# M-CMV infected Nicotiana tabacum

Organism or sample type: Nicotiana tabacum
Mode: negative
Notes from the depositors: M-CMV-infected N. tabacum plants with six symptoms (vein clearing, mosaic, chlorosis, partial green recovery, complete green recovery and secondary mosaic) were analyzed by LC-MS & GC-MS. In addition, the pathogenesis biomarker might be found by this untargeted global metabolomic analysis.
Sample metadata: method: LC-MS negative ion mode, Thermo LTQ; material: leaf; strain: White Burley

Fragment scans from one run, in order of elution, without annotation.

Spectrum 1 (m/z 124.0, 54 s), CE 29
tall (> 20 %): m/z 61.7,79.5
medium (5–20 %): m/z 123.8
short (≤ 5 %): m/z 103.9,104.8

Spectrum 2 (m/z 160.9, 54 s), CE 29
tall (> 20 %): m/z 116.8
short (≤ 5 %): m/z 130.8,132.9

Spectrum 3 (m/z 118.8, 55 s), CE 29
tall (> 20 %): m/z 73.8,74.7,100.8,118.9
short (≤ 5 %): m/z 58.7,72.9,86.1,89.9,99.0

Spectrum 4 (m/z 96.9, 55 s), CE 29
tall (> 20 %): m/z 96.7
short (≤ 5 %): m/z 52.6

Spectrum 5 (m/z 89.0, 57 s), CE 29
tall (> 20 %): m/z 88.8
short (≤ 5 %): m/z 74.9

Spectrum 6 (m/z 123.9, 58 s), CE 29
tall (> 20 %): m/z 61.7,79.6
medium (5–20 %): m/z 104.8,123.8
short (≤ 5 %): m/z 91.9

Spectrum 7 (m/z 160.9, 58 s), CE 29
tall (> 20 %): m/z 116.6
medium (5–20 %): m/z 100.8
short (≤ 5 %): m/z 88.9,112.8,130.4,131.0,132.9,143.0,160.8

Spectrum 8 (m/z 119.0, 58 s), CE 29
tall (> 20 %): m/z 73.8,74.8,100.9,118.9
medium (5–20 %): m/z 58.8
short (≤ 5 %): m/z 72.9,77.1,88.9,89.8,101.8

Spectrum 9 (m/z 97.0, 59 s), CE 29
tall (> 20 %): m/z 96.6
short (≤ 5 %): m/z 52.7

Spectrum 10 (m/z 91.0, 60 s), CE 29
tall (> 20 %): m/z 90.7
short (≤ 5 %): m/z 58.9,88.8

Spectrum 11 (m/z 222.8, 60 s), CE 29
tall (> 20 %): m/z 160.9,162.9,178.9,181.0
medium (5–20 %): m/z 100.8,178.2
short (≤ 5 %): m/z 70.8,112.9,142.8,159.0,204.6

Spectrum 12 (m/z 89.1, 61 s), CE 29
tall (> 20 %): m/z 88.7
medium (5–20 %): m/z 87.7
